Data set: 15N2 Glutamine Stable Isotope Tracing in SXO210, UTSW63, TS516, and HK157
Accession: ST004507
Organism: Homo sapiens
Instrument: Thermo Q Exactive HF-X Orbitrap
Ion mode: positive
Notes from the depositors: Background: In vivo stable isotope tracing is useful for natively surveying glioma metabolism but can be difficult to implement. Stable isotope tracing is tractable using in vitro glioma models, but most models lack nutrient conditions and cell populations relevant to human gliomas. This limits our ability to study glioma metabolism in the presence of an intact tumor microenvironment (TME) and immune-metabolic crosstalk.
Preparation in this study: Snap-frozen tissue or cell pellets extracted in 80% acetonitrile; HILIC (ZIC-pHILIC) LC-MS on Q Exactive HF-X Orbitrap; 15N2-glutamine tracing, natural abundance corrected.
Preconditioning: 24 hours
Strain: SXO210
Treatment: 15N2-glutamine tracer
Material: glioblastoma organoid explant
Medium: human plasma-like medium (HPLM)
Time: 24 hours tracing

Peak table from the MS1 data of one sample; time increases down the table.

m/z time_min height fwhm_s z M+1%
132.076 12.31 3.3e5 5 - -
80.948 12.31 3.2e5 6 - -
210.997 12.31 2.7e5 5 - -
96.922 12.31 1.9e5 6 - -
349.016 12.31 1.6e5 8 - -
140.001 12.31 7.7e4 19 - -
126.022 12.31 6.7e4 6 - -
112.895 12.31 6.0e4 7 - -
102.034 12.31 5.9e4 6 - -
204.123 12.31 3.4e4 14 - -
241.091 12.31 2.9e4 9 - -
124.087 12.33 4.0e5 13 1 3
355.068 12.33 8.6e4 7 - -
122.073 12.33 3.7e4 8 - -
212.076 12.33 3.0e4 6 - -
347.334 12.33 2.9e4 8 - -
84.081 12.35 1.0e5 22 - -
168.068 12.37 5.5e4 19 - -
225.276 12.39 8.8e4 14 - -
122.056 12.47 6.9e4 22 - -
212.098 12.49 1.6e5 14 - -
147.112 12.49 8.6e4 32 - -
194.084 12.49 6.4e4 5 - -
122.070 12.49 4.1e4 25 - -
122.086 12.49 3.9e4 12 - -
224.062 12.49 3.5e4 18 - -
122.090 12.49 3.3e4 4 - -
634.449 12.49 3.1e4 15 - -
139.123 12.49 3.0e4 14 - -
208.117 12.49 2.9e4 5 - -
239.138 12.49 2.9e4 14 - -
203.060 12.51 2.9e4 6 - -
212.102 12.55 1.7e5 6 - -
315.079 12.55 4.6e4 12 - -
448.114 12.55 4.0e4 13 - -
190.071 12.55 3.7e4 16 - -
118.063 12.55 3.4e4 14 - -
107.060 12.55 3.1e4 30 - -
86.096 12.59 2.6e5 6 - -
111.091 12.59 1.9e5 6 - -
114.066 12.59 1.8e5 20 - -
97.076 12.59 1.6e5 7 - -
101.071 12.59 1.6e5 8 - -
107.089 12.59 1.4e5 8 - -
162.112 12.59 1.2e5 5 - -
80.948 12.59 1.1e5 6 - -
98.071 12.59 1.1e5 5 - -
118.110 12.59 9.3e4 8 - -
212.087 12.59 8.9e4 15 - -
118.084 12.59 8.6e4 19 - -
118.083 12.59 7.1e4 7 - -
168.068 12.59 6.3e4 12 - -
120.102 12.59 6.1e4 7 - -
110.071 12.59 5.2e4 22 - -
87.092 12.59 4.6e4 6 - -
85.076 12.59 4.4e4 6 - -
154.005 12.59 3.1e4 20 - -
88.091 12.59 3.1e4 16 - -
112.039 12.59 2.8e4 12 - -
283.174 12.59 2.8e4 18 - -
126.074 12.59 2.8e4 6 - -
127.073 12.59 2.8e4 13 - -
186.034 12.61 7.4e5 9 - -
186.123 12.61 1.7e5 6 - -
152.047 12.61 1.6e5 8 - -
248.058 12.61 1.2e5 9 - -
198.000 12.61 1.1e5 5 - -
212.152 12.61 1.0e5 8 - -
403.178 12.61 9.9e4 26 - -
404.175 12.61 9.7e4 8 - -
156.076 12.61 8.6e4 8 - -
290.268 12.61 8.6e4 7 - -
448.117 12.61 7.2e4 14 - -
264.011 12.61 6.8e4 10 - -
167.081 12.61 6.6e4 5 - -
126.022 12.61 5.9e4 7 - -
212.039 12.61 5.7e4 9 - -
239.105 12.61 4.8e4 7 - -
73.028 12.61 4.7e4 8 - -
246.996 12.61 4.5e4 23 - -
158.922 12.61 4.1e4 23 - -
144.102 12.61 4.0e4 11 - -
165.113 12.61 3.9e4 13 - -
213.094 12.61 3.8e4 13 - -
387.148 12.61 3.7e4 14 - -
178.035 12.61 3.4e4 10 - -
142.086 12.61 3.3e4 22 - -
200.127 12.61 3.1e4 25 - -
156.990 12.61 3.1e4 20 - -
459.349 12.61 2.9e4 10 - -
296.101 12.61 2.9e4 22 - -
241.154 12.61 2.8e4 22 - -
240.180 12.61 2.8e4 20 - -
124.087 12.63 4.6e5 9 - -
207.123 12.63 5.0e4 7 - -
127.086 12.63 4.8e4 7 - -
212.104 12.63 4.7e4 11 - -
157.097 12.63 4.4e4 16 - -
220.925 12.63 3.5e4 9 - -
318.300 12.63 3.3e4 15 - -
259.128 12.63 3.1e4 13 - -
165.065 12.63 3.0e4 26 - -
173.091 12.63 3.0e4 25 - -
108.044 12.63 2.9e4 23 - -
82.065 12.63 2.8e4 27 - -
72.044 12.65 6.1e4 7 - -
452.320 12.65 3.2e4 34 - -
212.111 12.71 4.5e4 74 - -
118.065 12.71 4.5e4 22 - -
134.081 12.71 3.0e4 9 - -
212.037 12.72 8.7e4 24 - -
166.086 12.72 4.7e4 19 - -
224.127 12.72 4.4e4 43 - -
105.066 12.72 3.4e4 46 - -
378.899 12.72 3.1e4 22 - -
403.181 12.74 6.4e4 12 - -
297.099 12.74 3.8e4 19 - -
250.037 12.74 3.6e4 12 - -
240.094 12.74 3.2e4 9 - -
347.333 12.80 3.8e4 8 - -
258.021 12.82 2.9e4 9 - -
79.990 12.84 2.7e5 26 - -
105.042 12.84 1.6e5 26 - -
76.076 12.84 7.1e4 9 - -
70.065 12.84 7.0e4 12 - -
72.081 12.84 4.8e4 7 - -
138.055 12.84 3.5e4 7 - -
300.470 12.84 2.8e4 8 - -
76.039 12.86 2.3e5 27 - -
225.276 12.88 1.5e5 8 - -
502.371 12.88 1.4e5 14 - -
176.122 12.88 1.0e5 21 - -
212.152 12.88 9.5e4 26 - -
590.423 12.88 7.0e4 8 - -
115.086 12.88 6.4e4 13 - -
388.253 12.88 6.2e4 27 - -
634.449 12.88 5.6e4 9 - -
95.078 12.88 5.0e4 12 - -
228.089 12.88 3.8e4 9 - -
139.123 12.88 3.7e4 15 - -
264.926 12.88 3.7e4 26 - -
260.905 12.88 3.6e4 20 - -
86.071 12.88 3.5e4 19 - -
158.117 12.88 3.5e4 23 - -
315.066 12.88 3.5e4 26 - -
173.092 12.88 3.4e4 8 - -
316.079 12.88 3.4e4 10 - -
248.169 12.88 3.1e4 9 - -
120.102 12.88 3.0e4 9 - -
377.227 12.88 3.0e4 14 - -
242.945 12.88 3.0e4 30 - -
210.997 12.90 2.5e5 81 - -
109.076 12.90 2.0e5 14 - -
346.330 12.90 1.6e5 20 - -
212.089 12.90 1.6e5 12 1 22
388.225 12.90 1.3e5 14 - -
87.044 12.90 9.6e4 17 - -
75.100 12.90 9.1e4 15 - -
110.060 12.90 7.1e4 19 - -
207.123 12.90 5.4e4 15 - -
140.118 12.90 5.4e4 29 - -
188.128 12.90 5.2e4 19 - -
400.885 12.90 4.4e4 10 - -
150.115 12.90 3.9e4 12 - -
77.071 12.90 3.4e4 8 - -
182.190 12.90 3.3e4 6 - -
225.060 12.90 3.3e4 9 - -
171.076 12.90 2.9e4 23 - -
241.091 12.90 2.9e4 10 - -
150.147 12.90 2.8e4 34 - -
181.028 12.92 6.1e5 14 - -
195.122 12.92 6.5e4 15 - -
242.174 12.92 5.2e4 9 - -
391.282 12.92 4.9e4 34 - -
178.035 12.92 4.7e4 24 - -
217.081 12.92 4.4e4 35 - -
160.060 12.92 3.7e4 30 - -
158.012 12.92 3.2e4 24 - -
74.060 12.96 4.8e5 27 - -
72.081 12.96 1.1e5 48 - -
122.074 12.96 6.3e4 8 - -
185.091 12.96 5.6e4 20 - -
212.077 12.96 4.4e4 53 - -
300.200 12.96 4.4e4 30 - -
454.814 12.96 4.3e4 13 - -
125.071 12.98 4.1e5 54 - -
124.087 12.98 3.9e5 23 1 8
130.097 12.98 5.8e4 36 - -
382.043 12.98 5.6e4 35 - -
433.329 12.98 5.2e4 6 - -
236.148 12.98 4.5e4 22 - -
122.087 12.98 4.3e4 23 - -
179.063 12.98 4.0e4 22 - -
212.114 12.98 3.9e4 13 - -
134.081 12.98 3.7e4 10 - -
97.065 12.98 2.9e4 16 - -
142.948 13.00 8.9e4 13 - -
322.076 13.00 7.9e4 15 - -
355.010 13.00 4.3e4 30 - -
123.078 13.00 4.1e4 17 - -
215.093 13.00 3.9e4 13 - -
96.081 13.00 3.1e4 31 - -
209.164 13.00 3.0e4 16 - -
229.118 13.00 2.9e4 15 - -
297.158 13.02 4.5e4 21 - -
90.055 13.05 2.5e5 19 - -
129.102 13.05 5.7e4 20 - -
116.107 13.05 5.1e4 52 - -
387.148 13.05 4.3e4 13 - -
91.094 13.05 3.9e4 6 - -
87.092 13.05 3.7e4 25 - -
82.065 13.05 3.7e4 12 - -
89.107 13.05 2.9e4 10 - -
104.107 13.07 2.7e5 3 - -
225.274 13.07 1.2e5 6 - -
132.076 13.07 1.0e5 8 - -
222.054 13.07 9.1e4 6 - -
80.948 13.07 6.6e4 16 - -
166.086 13.07 4.9e4 15 - -
144.102 13.07 4.5e4 12 - -
96.922 13.07 4.3e4 13 - -
126.066 13.07 4.2e4 33 - -
146.925 13.07 4.0e4 8 - -
215.102 13.07 3.9e4 30 - -
199.000 13.07 3.5e4 14 - -
72.081 13.07 3.2e4 8 - -
122.096 13.07 3.1e4 26 - -
221.083 13.09 3.2e5 20 - -
431.083 13.09 9.6e4 20 - -
118.089 13.09 7.0e4 8 - -
156.990 13.09 5.1e4 12 - -
157.097 13.09 4.7e4 15 - -
278.902 13.09 4.6e4 9 - -
370.981 13.09 4.4e4 10 - -
212.107 13.09 4.1e4 20 - -
317.933 13.09 4.0e4 19 - -
236.899 13.09 3.4e4 28 - -
398.849 13.09 3.2e4 20 - -
429.086 13.11 4.4e5 17 - -
214.098 13.11 7.0e4 22 - -
251.054 13.11 4.1e4 21 - -
382.875 13.11 3.9e4 12 - -
432.279 13.11 3.6e4 22 - -
281.050 13.13 3.6e4 23 - -
76.039 13.19 2.3e5 82 - -
122.056 13.19 1.1e5 13 - -
97.065 13.21 3.6e4 20 - -
77.071 13.23 3.6e4 16 - -
151.086 13.23 2.8e4 7 - -
213.093 13.25 6.1e4 9 - -
300.201 13.25 5.0e4 10 - -
400.886 13.25 4.7e4 27 - -
173.091 13.25 4.7e4 19 - -
416.860 13.25 3.2e4 19 - -
103.956 13.25 2.9e4 13 - -
150.147 13.25 2.8e4 7 - -
139.988 13.27 4.5e4 30 - -
122.076 13.29 7.2e4 21 - -
296.101 13.29 6.1e4 38 - -
225.060 13.29 4.6e4 10 - -
138.066 13.29 3.2e4 26 - -
547.401 13.29 2.9e4 14 - -
100.039 13.31 6.2e4 27 - -
220.925 13.31 5.4e4 23 - -
193.158 13.31 4.1e4 10 - -
153.065 13.31 3.8e4 10 - -
86.071 13.31 3.7e4 9 - -
432.886 13.31 3.4e4 9 - -
186.148 13.31 3.3e4 13 - -
221.083 13.32 3.3e5 77 - -
430.087 13.32 1.6e5 53 - -
136.021 13.32 1.6e5 27 - -
382.043 13.32 7.8e4 15 - -
338.882 13.32 7.8e4 12 - -
126.022 13.32 6.8e4 33 - -
84.081 13.32 6.8e4 8 - -
94.065 13.32 4.8e4 46 - -
188.092 13.32 4.3e4 57 - -
115.095 13.32 4.0e4 7 - -
215.094 13.32 3.5e4 15 - -
438.840 13.32 3.5e4 28 - -
230.175 13.32 3.3e4 10 - -
105.070 13.32 3.0e4 8 - -
144.927 13.34 4.0e5 21 - -
226.971 13.34 1.4e5 27 - -
431.083 13.34 1.1e5 77 - -
322.909 13.34 7.2e4 16 - -
256.983 13.34 6.3e4 28 - -
252.170 13.34 5.5e4 17 - -
198.123 13.34 4.9e4 10 - -
238.128 13.34 4.7e4 9 - -
164.930 13.34 4.5e4 14 - -
503.376 13.34 3.8e4 7 - -
154.005 13.34 3.8e4 12 - -
347.334 13.34 3.3e4 35 - -
187.126 13.36 2.1e5 39 - -
448.116 13.36 9.2e4 13 - -
136.087 13.36 9.2e4 62 - -
162.076 13.36 8.6e4 21 - -
353.026 13.36 8.5e4 13 - -
304.898 13.36 5.9e4 15 - -
420.317 13.36 5.6e4 16 - -
241.154 13.36 5.5e4 57 - -
184.920 13.36 4.4e4 36 - -
278.902 13.36 4.3e4 17 - -
167.106 13.36 4.1e4 10 - -
454.814 13.36 3.7e4 14 - -
160.901 13.38 2.1e5 36 - -
199.180 13.38 1.7e5 82 - -
373.097 13.38 9.0e4 54 - -
239.105 13.38 8.3e4 17 - -
346.008 13.38 7.2e4 18 - -
200.164 13.38 6.7e4 77 - -
179.063 13.38 5.7e4 12 - -
191.164 13.38 4.7e4 12 - -
213.093 13.38 4.6e4 5 - -
300.468 13.38 4.5e4 44 - -
182.190 13.38 4.4e4 17 - -
209.012 13.38 3.7e4 12 - -
216.011 13.38 3.5e4 18 - -
114.091 13.40 7.5e5 126 - -
114.073 13.40 1.3e5 74 - -
248.953 13.40 6.4e4 39 - -
156.990 13.40 5.7e4 76 - -
239.026 13.40 5.6e4 18 - -
166.086 13.40 4.7e4 18 - -
315.066 13.40 3.7e4 9 - -
371.117 13.40 3.6e4 31 - -
634.450 13.40 3.3e4 12 - -
190.107 13.40 2.8e4 30 - -
124.087 13.42 3.7e5 28 - -
111.055 13.42 2.9e5 111 - -
78.956 13.42 2.5e5 74 - -
244.190 13.42 2.2e5 14 - -
388.225 13.42 1.4e5 73 - -
403.178 13.42 1.3e5 57 - -
212.087 13.42 1.1e5 21 - -
144.065 13.42 1.0e5 12 - -
172.116 13.42 9.2e4 12 - -
185.050 13.42 5.9e4 13 - -
227.183 13.42 5.5e4 46 - -
200.127 13.42 5.5e4 80 - -
142.086 13.42 5.0e4 27 - -
98.071 13.42 5.0e4 14 - -
149.071 13.42 4.9e4 17 - -
155.106 13.42 4.6e4 6 - -
332.047 13.42 4.5e4 57 - -
212.070 13.42 4.4e4 22 - -
194.081 13.42 3.7e4 42 - -
316.949 13.42 3.0e4 9 - -
104.107 13.44 1.7e5 7 - -
165.050 13.44 1.3e5 29 - -
350.014 13.44 1.3e5 60 - -
101.060 13.44 5.3e4 44 - -
139.123 13.44 3.5e4 16 - -
137.071 13.44 3.4e4 27 - -
97.039 13.46 1.7e5 104 - -
235.080 13.46 5.4e4 14 - -
178.035 13.46 5.2e4 60 - -
213.093 13.46 3.9e4 13 - -
242.174 13.46 3.7e4 38 - -
196.117 13.46 3.6e4 35 - -
138.055 13.46 3.3e4 14 - -
140.081 13.46 2.9e4 9 - -
384.221 13.46 2.9e4 5 - -
225.273 13.48 1.2e5 9 - -
164.128 13.48 7.8e4 17 - -
117.102 13.48 6.9e4 10 - -
212.107 13.48 5.2e4 14 - -
370.981 13.48 4.7e4 15 - -
257.967 13.48 3.9e4 12 - -
95.077 13.48 3.3e4 22 - -
181.028 13.50 7.3e5 58 - -
212.097 13.50 3.0e5 12 - -
100.112 13.50 1.5e5 57 - -
212.089 13.50 1.5e5 14 - -
248.058 13.50 1.3e5 74 - -
160.096 13.50 9.1e4 14 - -
213.123 13.50 6.4e4 17 - -
433.329 13.50 5.8e4 28 - -
232.979 13.50 5.3e4 45 - -
226.143 13.50 4.9e4 24 - -
103.956 13.50 3.9e4 15 - -
123.084 13.52 7.0e5 75 - -
331.043 13.52 3.5e5 79 - -
212.037 13.52 1.2e5 13 - -
263.204 13.52 5.4e4 30 - -
344.227 13.52 5.2e4 12 - -
222.083 13.52 4.5e4 50 - -
432.278 13.52 4.5e4 18 - -
158.012 13.52 4.2e4 23 - -
158.117 13.52 3.9e4 15 - -
353.206 13.52 3.7e4 8 - -
121.028 13.52 3.3e4 13 - -
150.116 13.52 3.2e4 8 - -
120.065 13.54 7.5e4 77 - -
228.089 13.54 6.1e4 67 - -
98.060 13.54 6.0e4 14 - -
297.158 13.54 5.9e4 28 - -
107.089 13.54 5.4e4 40 - -
